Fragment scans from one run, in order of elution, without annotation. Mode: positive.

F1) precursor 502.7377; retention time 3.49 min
• 120.0527 — 72
• 358.6581 — 19
• 380.6735 — 18
• 407.1879 — 50
• 407.6884 — 28
• 420.1956 — 19
• 429.2007 — 82
• 429.7036 — 53
• 480.7236 — 20
• 502.7377 — 100

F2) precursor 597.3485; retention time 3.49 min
• 116.0422 — 66
• 226.1011 — 45
• 227.0850 — 53
• 298.1645 — 54
• 342.1710 — 51
• 397.2372 — 73
• 455.2607 — 41
• 496.3094 — 100
• 497.3126 — 38
• 583.3230 — 30

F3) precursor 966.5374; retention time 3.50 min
• 263.1245 — 17
• 360.1828 — 100
• 361.1858 — 23
• 381.2057 — 6
• 409.2017 — 18
• 410.2047 — 4
• 480.2780 — 5
• 508.2736 — 20
• 509.2767 — 6
• 607.3445 — 8

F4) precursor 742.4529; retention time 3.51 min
• 155.0577 — 48
• 183.1282 — 79
• 211.1256 — 100
• 231.1532 — 32
• 324.2173 — 45
• 399.1954 — 30
• 441.3015 — 91
• 512.2835 — 30
• 625.3708 — 34
• 742.4523 — 38

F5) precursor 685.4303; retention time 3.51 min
• 183.1281 — 86
• 185.1440 — 26
• 211.1256 — 100
• 217.1154 — 35
• 231.1531 — 46
• 245.1123 — 54
• 324.2171 — 37
• 342.1716 — 23
• 441.3016 — 52
• 455.2608 — 21

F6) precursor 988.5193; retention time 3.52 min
• 189.0667 — 2
• 263.1248 — 5
• 360.1827 — 24
• 361.1852 — 7
• 409.2013 — 2
• 508.2730 — 4
• 841.4442 — 2
• 960.4572 — 5
• 961.4608 — 3
• 988.5186 — 100

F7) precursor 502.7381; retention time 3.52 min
• 70.0300 — 30
• 120.0528 — 99
• 167.0587 — 59
• 358.6592 — 22
• 407.1876 — 51
• 407.6884 — 32
• 420.1990 — 39
• 429.2014 — 94
• 429.7029 — 57
• 502.7381 — 100

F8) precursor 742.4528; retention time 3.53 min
• 155.0576 — 54
• 183.1281 — 86
• 211.1255 — 100
• 231.1534 — 32
• 284.1261 — 28
• 324.2172 — 38
• 399.1950 — 28
• 441.3015 — 76
• 625.3705 — 26
• 742.4523 — 28

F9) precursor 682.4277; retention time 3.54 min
• 86.0638 — 52
• 183.1280 — 53
• 185.1438 — 82
• 211.1256 — 68
• 229.1374 — 62
• 231.1529 — 100
• 441.3015 — 58
• 510.7994 — 74
• 511.3010 — 53
• 567.3425 — 44

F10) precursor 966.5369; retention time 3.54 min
• 263.1245 — 17
• 360.1825 — 100
• 361.1855 — 22
• 381.2052 — 6
• 409.2014 — 17
• 410.2035 — 4
• 480.2780 — 5
• 508.2730 — 20
• 509.2766 — 6
• 607.3450 — 8

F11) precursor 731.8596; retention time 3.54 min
• 70.0298 — 9
• 166.0630 — 10
• 209.0726 — 6
• 217.1154 — 15
• 226.1378 — 21
• 263.1244 — 100
• 264.1270 — 18
• 340.1222 — 10
• 714.3836 — 13
• 715.3872 — 6

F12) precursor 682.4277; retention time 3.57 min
• 86.0636 — 56
• 183.1282 — 66
• 185.1440 — 77
• 211.1255 — 97
• 229.1373 — 56
• 231.1529 — 100
• 263.1249 — 47
• 360.1827 — 61
• 441.3015 — 76
• 510.7990 — 62

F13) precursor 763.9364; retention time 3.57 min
• 183.1282 — 19
• 211.1252 — 20
• 263.1242 — 30
• 360.1825 — 100
• 361.1855 — 25
• 707.3920 — 45
• 707.8939 — 41
• 708.3966 — 20
• 708.8952 — 7
• 763.9351 — 25

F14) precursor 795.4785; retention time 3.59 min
• 86.0638 — 33
• 183.1283 — 37
• 211.1257 — 48
• 231.1533 — 79
• 280.1523 — 52
• 326.1605 — 38
• 393.2422 — 37
• 439.2498 — 33
• 441.3017 — 54
• 795.4776 — 100

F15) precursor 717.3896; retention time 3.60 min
• 169.1112 — 23
• 245.0973 — 100
• 310.1285 — 19
• 381.2054 — 25
• 409.2014 — 54
• 410.2043 — 15
• 455.2611 — 17
• 508.2729 — 48
• 583.3224 — 51
• 584.3255 — 19

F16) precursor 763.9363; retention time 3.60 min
• 70.0302 — 6
• 183.1279 — 18
• 211.1255 — 21
• 263.1245 — 28
• 360.1827 — 100
• 361.1859 — 24
• 707.3932 — 43
• 707.8941 — 38
• 708.3954 — 20
• 763.9349 — 24

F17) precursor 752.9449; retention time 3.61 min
• 195.0927 — 3
• 211.1257 — 3
• 263.1246 — 36
• 264.1277 — 6
• 360.1827 — 100
• 361.1857 — 24
• 362.1878 — 3
• 459.2555 — 3
• 638.3519 — 5
• 751.4388 — 6

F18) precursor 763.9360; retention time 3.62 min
• 70.0300 — 6
• 183.1283 — 19
• 211.1252 — 19
• 263.1247 — 30
• 360.1829 — 100
• 361.1860 — 22
• 707.3928 — 43
• 707.8939 — 38
• 708.3954 — 20
• 763.9356 — 21

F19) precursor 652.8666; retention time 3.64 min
• 116.0423 — 38
• 169.1109 — 52
• 310.1281 — 37
• 342.1714 — 46
• 381.2051 — 54
• 409.2013 — 100
• 455.2603 — 46
• 508.2729 — 72
• 583.3232 — 70
• 584.3244 — 26

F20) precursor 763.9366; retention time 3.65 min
• 183.1281 — 21
• 189.0663 — 13
• 211.1251 — 19
• 263.1245 — 33
• 360.1825 — 100
• 361.1855 — 22
• 707.3918 — 40
• 707.8940 — 36
• 708.3949 — 20
• 763.9351 — 20

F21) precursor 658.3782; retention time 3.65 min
• 70.0301 — 14
• 120.0527 — 11
• 217.1154 — 9
• 245.0973 — 100
• 246.1010 — 13
• 342.1712 — 25
• 455.2610 — 20
• 472.2870 — 10
• 583.3222 — 36
• 584.3256 — 13

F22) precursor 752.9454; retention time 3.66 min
• 70.0300 — 3
• 197.1083 — 3
• 263.1241 — 39
• 264.1277 — 7
• 360.1825 — 100
• 361.1858 — 24
• 362.1887 — 4
• 459.2541 — 3
• 638.3519 — 4
• 751.4376 — 5

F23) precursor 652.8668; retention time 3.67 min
• 116.0420 — 59
• 169.1108 — 72
• 245.0990 — 58
• 310.1289 — 44
• 342.1704 — 67
• 381.2056 — 60
• 409.1996 — 100
• 455.2601 — 70
• 508.2733 — 69
• 583.3231 — 82

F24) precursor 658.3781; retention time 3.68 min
• 70.0299 — 18
• 120.0525 — 16
• 211.1251 — 13
• 245.0976 — 100
• 246.1007 — 12
• 342.1700 — 23
• 427.2634 — 11
• 455.2604 — 20
• 583.3220 — 34
• 584.3245 — 17

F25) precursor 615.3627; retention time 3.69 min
• 70.0300 — 38
• 116.0420 — 100
• 120.0528 — 61
• 217.1155 — 38
• 227.0849 — 49
• 245.1123 — 44
• 342.1711 — 98
• 427.2643 — 43
• 455.2603 — 67
• 583.3230 — 73

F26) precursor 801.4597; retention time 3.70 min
• 169.1114 — 71
• 183.1283 — 35
• 197.1093 — 18
• 211.1259 — 29
• 338.1246 — 49
• 342.2289 — 66
• 409.2007 — 50
• 437.1975 — 100
• 438.2016 — 24
• 550.2853 — 31

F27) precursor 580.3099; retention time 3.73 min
• 70.0298 — 42
• 86.0638 — 80
• 118.0584 — 30
• 169.1111 — 100
• 195.0572 — 21
• 197.1087 — 26
• 231.1534 — 46
• 263.1246 — 22
• 424.2062 — 32
• 500.2827 — 22

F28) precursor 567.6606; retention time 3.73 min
• 70.0300 — 23
• 86.0639 — 30
• 169.1110 — 100
• 183.1277 — 17
• 197.1082 — 26
• 231.1534 — 29
• 338.1245 — 40
• 409.2015 — 34
• 437.1969 — 36
• 510.7994 — 18

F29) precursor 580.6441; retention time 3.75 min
• 70.0298 — 46
• 86.0639 — 61
• 118.0581 — 36
• 167.0599 — 24
• 169.1113 — 100
• 195.0558 — 23
• 197.1084 — 28
• 231.1532 — 41
• 263.1251 — 24
• 424.2065 — 30

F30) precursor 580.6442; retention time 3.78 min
• 70.0295 — 51
• 86.0641 — 65
• 118.0573 — 30
• 169.1106 — 100
• 195.0562 — 24
• 197.1089 — 27
• 231.1532 — 37
• 263.1249 — 42
• 338.1226 — 25
• 424.2062 — 33

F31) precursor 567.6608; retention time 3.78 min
• 70.0300 — 18
• 86.0636 — 33
• 118.0577 — 17
• 169.1112 — 100
• 183.1274 — 20
• 197.1087 — 32
• 231.1536 — 28
• 338.1243 — 46
• 409.2020 — 32
• 437.1966 — 33

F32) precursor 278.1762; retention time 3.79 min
• 91.0224 — 45
• 105.0400 — 52
• 117.0415 — 64
• 155.0616 — 39
• 179.0632 — 37
• 191.0650 — 100
• 203.0658 — 34
• 205.0816 — 52
• 218.0906 — 70
• 233.1151 — 65

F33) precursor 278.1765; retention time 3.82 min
• 91.0223 — 46
• 105.0400 — 57
• 117.0415 — 67
• 179.0633 — 38
• 191.0649 — 100
• 203.0660 — 36
• 204.0735 — 37
• 205.0816 — 55
• 218.0905 — 66
• 233.1153 — 63

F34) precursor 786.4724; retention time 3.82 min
• 86.0635 — 58
• 183.1278 — 61
• 189.0661 — 36
• 211.1261 — 74
• 231.1531 — 100
• 393.2416 — 42
• 421.2374 — 36
• 441.3015 — 69
• 478.2601 — 37
• 566.3213 — 32

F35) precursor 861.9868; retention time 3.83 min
• 169.1113 — 8
• 231.1528 — 7
• 409.2015 — 10
• 437.1985 — 9
• 858.4264 — 25
• 858.9272 — 37
• 859.4291 — 22
• 859.9320 — 11
• 860.4297 — 6
• 861.9861 — 100

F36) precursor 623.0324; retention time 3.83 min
• 331.9431 — 12
• 393.9626 — 22
• 413.9700 — 15
• 415.9655 — 14
• 455.9819 — 19
• 475.9882 — 23
• 477.9850 — 37
• 540.0033 — 100
• 558.0150 — 33
• 623.0314 — 89

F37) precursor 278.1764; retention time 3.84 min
• 91.0223 — 48
• 105.0398 — 58
• 117.0415 — 58
• 155.0615 — 37
• 179.0631 — 36
• 191.0648 — 100
• 203.0658 — 36
• 205.0814 — 48
• 218.0903 — 61
• 233.1151 — 58

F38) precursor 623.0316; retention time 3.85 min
• 331.9441 — 11
• 393.9627 — 22
• 413.9709 — 15
• 415.9649 — 15
• 455.9821 — 19
• 475.9892 — 22
• 477.9849 — 35
• 540.0035 — 100
• 558.0137 — 34
• 623.0316 — 87

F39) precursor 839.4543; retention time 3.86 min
• 169.1108 — 41
• 189.0664 — 35
• 227.0846 — 32
• 263.1258 — 50
• 360.1846 — 45
• 381.2052 — 44
• 409.2018 — 100
• 508.2751 — 100
• 509.2721 — 30
• 583.3226 — 56

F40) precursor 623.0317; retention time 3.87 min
• 331.9440 — 13
• 393.9633 — 21
• 413.9692 — 15
• 415.9655 — 14
• 455.9815 — 20
• 475.9886 — 26
• 477.9849 — 40
• 540.0036 — 100
• 558.0145 — 34
• 623.0315 — 79

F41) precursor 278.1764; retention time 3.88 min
• 91.0223 — 41
• 105.0404 — 54
• 117.0417 — 56
• 178.0563 — 33
• 179.0636 — 33
• 191.0646 — 100
• 203.0664 — 42
• 205.0804 — 55
• 218.0904 — 72
• 233.1153 — 52

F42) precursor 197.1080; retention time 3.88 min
• 70.0300 — 37
• 72.0463 — 19
• 98.0288 — 73
• 98.9452 — 39
• 100.0454 — 14
• 124.0843 — 44
• 153.0393 — 14
• 154.0495 — 100
• 169.1099 — 18
• 197.1084 — 43

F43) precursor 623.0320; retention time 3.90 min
• 331.9433 — 14
• 393.9628 — 25
• 413.9701 — 16
• 415.9661 — 14
• 455.9821 — 21
• 475.9892 — 25
• 477.9848 — 41
• 540.0034 — 100
• 558.0143 — 32
• 623.0317 — 85

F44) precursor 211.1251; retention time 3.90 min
• 70.0297 — 100
• 72.0088 — 16
• 86.0633 — 24
• 98.0296 — 63
• 114.0628 — 32
• 138.1017 — 79
• 153.0411 — 24
• 154.0495 — 69
• 183.1272 — 47
• 211.1258 — 81

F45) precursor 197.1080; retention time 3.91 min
• 70.0296 — 55
• 72.0467 — 19
• 98.0279 — 51
• 98.9446 — 28
• 124.0835 — 34
• 141.1125 — 13
• 153.0416 — 17
• 154.0489 — 100
• 169.1103 — 30
• 197.1074 — 35

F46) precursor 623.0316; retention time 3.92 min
• 331.9424 — 13
• 393.9628 — 25
• 413.9696 — 16
• 415.9655 — 13
• 455.9820 — 20
• 475.9895 — 23
• 477.9846 — 43
• 540.0032 — 100
• 558.0145 — 34
• 623.0307 — 90

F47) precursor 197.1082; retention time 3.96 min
• 70.0301 — 64
• 98.0291 — 58
• 98.9438 — 18
• 124.0841 — 49
• 124.9908 — 16
• 132.9320 — 19
• 153.0417 — 33
• 154.0490 — 100
• 169.1111 — 41
• 197.1088 — 33

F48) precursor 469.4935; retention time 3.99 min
• 70.0300 — 100
• 84.0483 — 39
• 110.0417 — 42
• 120.0527 — 71
• 129.0750 — 77
• 136.0497 — 78
• 226.1365 — 65
• 231.1071 — 47
• 263.1241 — 85
• 266.1473 — 56

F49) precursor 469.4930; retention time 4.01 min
• 70.0299 — 62
• 84.0476 — 61
• 110.0419 — 60
• 120.0529 — 59
• 129.0750 — 72
• 136.0496 — 58
• 226.1374 — 62
• 231.1072 — 66
• 263.1248 — 100
• 266.1439 — 46

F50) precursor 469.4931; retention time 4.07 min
• 70.0302 — 57
• 84.0476 — 46
• 110.0415 — 40
• 120.0516 — 38
• 129.0747 — 86
• 136.0488 — 83
• 169.1117 — 43
• 226.1381 — 47
• 231.1078 — 42
• 263.1241 — 100

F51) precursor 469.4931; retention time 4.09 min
• 70.0297 — 67
• 84.0477 — 48
• 110.0420 — 51
• 120.0531 — 57
• 129.0752 — 100
• 136.0493 — 63
• 169.1115 — 46
• 226.1384 — 55
• 231.1067 — 58
• 263.1234 — 81

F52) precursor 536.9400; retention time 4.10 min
• 70.0297 — 23
• 116.0415 — 17
• 120.0529 — 33
• 129.0745 — 45
• 136.0491 — 24
• 169.1104 — 34
• 226.1377 — 28
• 263.1244 — 100
• 264.1270 — 22
• 326.1600 — 17

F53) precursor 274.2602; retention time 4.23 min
• 88.0430 — 11
• 102.0610 — 4
• 105.0422 — 2
• 106.0568 — 10
• 117.0411 — 2
• 148.9891 — 4
• 191.0647 — 2
• 256.2467 — 17
• 257.2515 — 3
• 274.2595 — 100

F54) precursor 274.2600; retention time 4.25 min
• 70.0302 — 7
• 88.0432 — 6
• 106.0563 — 10
• 117.0394 — 4
• 191.0671 — 8
• 230.2301 — 9
• 233.1167 — 5
• 235.1559 — 4
• 256.2485 — 18
• 274.2596 — 100

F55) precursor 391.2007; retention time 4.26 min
• 70.0310 — 3
• 84.0476 — 5
• 110.0431 — 5
• 129.0745 — 8
• 130.9769 — 3
• 197.1100 — 5
• 303.1148 — 3
• 389.2129 — 10
• 391.2008 — 100

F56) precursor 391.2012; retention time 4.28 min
• 70.0296 — 4
• 110.0413 — 6
• 112.0573 — 5
• 120.0512 — 7
• 130.9769 — 7
• 145.0736 — 5
• 166.9996 — 5
• 197.1079 — 4
• 389.2082 — 14
• 391.2012 — 100

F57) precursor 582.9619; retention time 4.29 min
• 70.0295 — 35
• 110.0406 — 30
• 120.0527 — 26
• 129.0759 — 22
• 169.1105 — 23
• 217.1165 — 21
• 226.1385 — 21
• 263.1246 — 100
• 326.1589 — 18
• 558.0213 — 20

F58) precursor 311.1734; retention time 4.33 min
• 111.0156 — 8
• 125.0314 — 5
• 130.9738 — 6
• 153.0303 — 18
• 163.0922 — 5
• 181.1012 — 8
• 191.0846 — 15
• 209.0986 — 100
• 210.1025 — 12
• 237.0952 — 11

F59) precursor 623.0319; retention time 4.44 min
• 331.9431 — 12
• 393.9625 — 27
• 413.9701 — 16
• 415.9659 — 14
• 455.9812 — 21
• 475.9897 — 25
• 477.9844 — 39
• 540.0037 — 100
• 558.0143 — 35
• 623.0313 — 88

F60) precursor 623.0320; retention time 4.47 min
• 331.9434 — 14
• 393.9626 — 27
• 413.9704 — 16
• 415.9660 — 14
• 455.9822 — 22
• 475.9888 — 24
• 477.9849 — 41
• 540.0040 — 100
• 558.0145 — 33
• 623.0316 — 86

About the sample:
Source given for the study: Skin microbe isolates
Acquired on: impact HD
Sample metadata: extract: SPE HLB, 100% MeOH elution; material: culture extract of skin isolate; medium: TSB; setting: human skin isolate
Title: Human Skin Microbiome Isolates
Repository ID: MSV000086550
